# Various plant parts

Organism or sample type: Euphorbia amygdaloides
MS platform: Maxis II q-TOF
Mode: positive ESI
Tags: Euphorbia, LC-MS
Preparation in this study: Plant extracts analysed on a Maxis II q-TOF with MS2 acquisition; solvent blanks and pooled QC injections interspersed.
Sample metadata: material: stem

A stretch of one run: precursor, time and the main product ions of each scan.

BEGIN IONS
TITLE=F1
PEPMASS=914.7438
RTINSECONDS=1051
261.223 21
278.251 28
716.654 204
717.657 95
734.664 999
735.668 527
736.671 120
896.717 148
897.717 79
END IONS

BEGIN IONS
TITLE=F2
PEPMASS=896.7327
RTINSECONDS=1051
261.224 21
716.651 167
717.660 83
718.662 20
732.638 30
733.650 27
734.665 999
735.669 494
736.673 96
END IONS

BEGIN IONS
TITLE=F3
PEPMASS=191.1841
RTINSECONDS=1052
81.065 40
83.088 18
93.069 39
95.086 230
105.074 37
107.085 73
109.098 166
121.101 118
123.110 74
133.099 29
135.117 224
147.114 36
149.146 53
150.021 34
191.182 999
END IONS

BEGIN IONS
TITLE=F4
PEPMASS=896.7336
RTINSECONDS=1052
716.653 153
717.660 79
734.664 999
735.665 503
736.672 118
END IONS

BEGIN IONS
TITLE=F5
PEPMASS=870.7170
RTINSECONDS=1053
279.235 22
690.635 128
691.635 77
706.633 25
707.638 22
708.649 999
709.653 479
709.749 25
710.658 83
870.706 96
END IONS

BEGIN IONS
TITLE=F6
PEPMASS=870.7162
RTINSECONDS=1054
690.638 141
691.642 75
706.629 45
707.633 33
708.648 999
709.651 463
710.656 70
END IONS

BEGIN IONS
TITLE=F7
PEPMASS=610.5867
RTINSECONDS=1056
255.235 214
256.234 45
283.264 999
283.301 52
284.268 220
311.295 197
312.298 36
433.296 21
END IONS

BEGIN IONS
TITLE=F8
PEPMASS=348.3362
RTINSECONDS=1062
81.065 114
95.080 164
97.016 178
99.081 155
101.058 133
123.137 119
147.084 164
151.077 117
151.155 144
162.103 161
171.014 203
201.171 136
239.239 999
243.123 122
245.229 136
251.280 153
257.213 114
257.243 261
262.143 125
267.159 105
313.277 860
314.265 219
325.081 105
330.269 122
331.193 225
331.254 211
331.293 336
331.340 147
END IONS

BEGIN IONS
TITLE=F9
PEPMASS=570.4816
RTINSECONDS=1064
109.065 90
113.132 31
137.061 26
153.055 33
181.051 890
182.054 101
199.062 999
200.064 132
311.186 222
312.190 35
423.309 39
553.444 22
END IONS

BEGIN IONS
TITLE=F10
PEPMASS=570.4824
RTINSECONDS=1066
71.084 24
109.065 107
113.133 33
137.061 34
153.056 27
181.051 885
182.055 106
199.063 999
200.066 127
311.186 223
312.189 44
423.310 49
553.445 33
END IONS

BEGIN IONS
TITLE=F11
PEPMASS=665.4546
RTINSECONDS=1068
113.132 20
121.068 48
174.128 59
177.126 27
204.140 239
205.144 23
248.130 22
250.143 34
266.151 26
276.124 999
277.128 155
294.136 782
295.137 128
406.260 148
407.262 57
409.393 49
518.375 35
646.596 41
665.452 33
END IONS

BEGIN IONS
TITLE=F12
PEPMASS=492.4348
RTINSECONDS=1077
171.016 37
223.120 37
239.115 26
391.306 21
457.390 67
474.420 35
475.401 999
476.404 413
477.402 141
478.401 24
492.428 25
END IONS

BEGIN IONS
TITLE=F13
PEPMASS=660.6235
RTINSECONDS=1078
109.100 23
121.014 60
137.012 45
153.004 67
155.019 46
171.017 221
172.015 23
191.184 36
217.195 22
391.306 179
392.308 49
625.582 64
626.569 36
642.604 27
643.589 999
643.678 36
643.714 23
644.592 495
645.592 124
646.586 31
END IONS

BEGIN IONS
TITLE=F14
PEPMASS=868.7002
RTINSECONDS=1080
261.223 26
278.250 27
688.625 199
689.629 70
706.636 999
707.639 434
708.644 87
END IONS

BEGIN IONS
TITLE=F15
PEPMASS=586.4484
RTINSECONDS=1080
88.075 29
161.134 23
191.185 49
192.185 21
203.181 32
233.000 20
247.173 32
265.181 65
267.200 30
283.189 50
284.193 26
395.308 20
409.376 42
410.405 36
418.257 54
474.312 290
475.321 130
530.375 999
531.385 230
532.389 87
535.374 33
END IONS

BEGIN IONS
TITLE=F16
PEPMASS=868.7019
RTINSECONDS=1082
261.225 25
278.252 30
688.624 185
689.626 73
706.636 999
707.640 500
708.642 98
END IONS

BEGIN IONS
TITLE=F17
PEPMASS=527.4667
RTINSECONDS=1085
80.951 109
85.097 125
88.075 999
89.074 121
95.084 146
97.072 144
115.094 135
117.099 203
125.047 107
129.098 154
138.137 135
151.156 137
169.105 117
175.153 113
177.166 109
219.172 115
219.215 174
227.211 174
253.220 107
271.233 156
409.384 304
432.210 142
453.421 127
506.281 109
507.533 228
509.414 193
513.456 117
525.424 252
END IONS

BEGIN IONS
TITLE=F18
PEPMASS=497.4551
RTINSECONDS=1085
93.071 464
121.106 209
125.058 188
126.024 232
126.136 225
127.154 188
133.103 310
137.141 299
175.079 256
175.150 195
177.118 225
217.195 330
219.212 635
233.202 326
239.165 656
279.277 242
295.249 195
308.190 188
383.324 252
439.398 999
441.408 444
461.446 343
478.405 844
479.407 286
481.200 205
482.456 293
483.223 252
495.458 424
END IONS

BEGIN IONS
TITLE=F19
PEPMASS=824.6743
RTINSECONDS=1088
133.104 25
233.226 36
245.232 28
250.256 31
262.255 335
263.258 56
280.263 31
382.368 26
614.585 38
626.589 291
627.593 148
628.598 59
644.597 999
645.602 382
646.605 84
662.606 83
663.610 35
806.651 892
807.652 480
808.655 118
END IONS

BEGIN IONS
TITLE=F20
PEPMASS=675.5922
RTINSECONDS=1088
88.074 71
109.101 60
113.072 37
137.135 46
149.128 35
175.149 55
185.037 45
189.167 66
191.179 76
203.148 68
203.184 44
205.191 46
217.205 50
218.207 41
219.222 50
259.086 39
338.345 68
409.384 147
423.398 108
639.578 50
640.588 52
643.586 53
657.603 999
657.675 88
658.609 478
658.685 44
659.607 141
660.614 77
END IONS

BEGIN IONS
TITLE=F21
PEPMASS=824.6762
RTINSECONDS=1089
233.228 28
245.232 32
250.258 32
262.256 353
263.258 67
280.263 24
382.368 22
614.590 52
626.588 273
627.591 124
628.596 39
644.597 972
645.603 412
645.680 29
646.604 102
662.611 79
663.608 51
806.652 999
806.754 27
807.654 489
808.659 134
END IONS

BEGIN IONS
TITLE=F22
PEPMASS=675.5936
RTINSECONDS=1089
88.078 61
96.933 39
107.088 75
137.134 47
169.034 107
177.168 50
185.035 64
203.181 82
219.209 37
221.161 60
257.235 47
282.279 38
299.273 62
338.343 111
405.296 45
405.324 83
409.391 174
410.387 63
423.388 73
544.223 61
639.555 41
642.567 40
642.586 56
657.607 999
658.605 483
658.694 43
659.602 224
659.620 224
END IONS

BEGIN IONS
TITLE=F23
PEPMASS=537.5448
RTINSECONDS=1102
281.296 554
282.283 421
283.282 75
299.307 999
300.309 160
301.313 22
END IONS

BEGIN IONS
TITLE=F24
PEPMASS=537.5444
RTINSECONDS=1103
281.296 655
282.281 590
283.284 88
299.307 999
300.309 205
301.313 23
519.526 28
END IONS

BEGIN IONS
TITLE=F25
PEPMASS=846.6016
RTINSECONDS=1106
107.049 100
149.097 732
150.099 72
191.144 42
237.129 59
267.174 90
277.159 193
278.161 45
279.175 521
279.231 41
280.179 94
295.170 999
296.174 200
297.152 47
313.180 381
314.183 54
365.212 279
366.218 57
383.222 915
384.225 226
461.271 42
557.399 119
575.409 49
645.446 86
663.460 819
664.463 387
665.475 46
811.546 54
END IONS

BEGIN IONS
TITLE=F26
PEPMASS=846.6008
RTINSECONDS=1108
107.049 154
121.104 44
149.098 602
150.103 53
177.131 110
191.146 85
199.111 44
237.130 79
267.176 112
277.159 244
279.175 562
280.176 105
295.171 999
296.175 190
297.150 67
313.182 441
314.185 62
355.191 132
365.212 245
366.215 60
383.222 937
384.225 180
557.399 82
635.425 44
663.461 918
664.462 348
665.461 56
811.555 75
END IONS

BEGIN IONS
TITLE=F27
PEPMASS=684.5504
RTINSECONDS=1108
125.023 25
149.062 140
177.056 86
193.052 37
195.066 36
221.048 106
223.062 22
239.057 919
240.059 116
241.070 122
257.067 220
258.068 33
259.085 29
295.119 429
296.123 72
297.134 53
313.130 999
314.133 133
315.144 138
351.181 53
369.189 57
425.255 339
426.258 71
427.269 46
481.315 31
537.378 65
538.381 31
667.510 28
END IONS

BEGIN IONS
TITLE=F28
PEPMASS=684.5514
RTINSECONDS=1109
113.135 26
125.025 25
149.062 122
177.056 83
195.067 47
221.046 112
239.057 999
240.061 120
241.072 105
257.067 435
258.073 38
259.080 28
295.119 342
296.123 44
297.135 47
313.129 993
314.132 169
315.143 102
351.181 49
369.192 128
370.191 24
425.253 342
426.256 65
481.319 71
537.377 135
538.381 34
593.439 23
667.513 35
END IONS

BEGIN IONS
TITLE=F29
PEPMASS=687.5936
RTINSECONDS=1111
149.060 149
169.052 99
195.067 128
197.082 101
221.045 138
222.049 77
223.061 108
239.058 801
240.061 333
241.073 999
242.077 109
257.067 350
258.071 157
259.080 193
295.119 106
297.135 537
298.140 125
313.128 220
314.132 219
315.144 596
316.150 104
369.191 109
370.199 123
425.254 172
426.261 151
427.270 320
538.386 108
539.391 93
END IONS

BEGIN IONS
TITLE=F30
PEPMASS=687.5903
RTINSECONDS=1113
151.078 47
169.051 106
169.088 25
179.072 28
195.068 83
197.083 86
221.046 52
223.063 83
239.057 155
240.062 60
241.073 999
242.076 137
257.066 49
259.082 55
295.121 28
297.135 552
298.139 105
313.130 57
314.133 54
315.145 581
316.148 112
371.209 21
425.254 46
426.258 51
427.270 363
428.273 78
538.383 23
539.392 89
END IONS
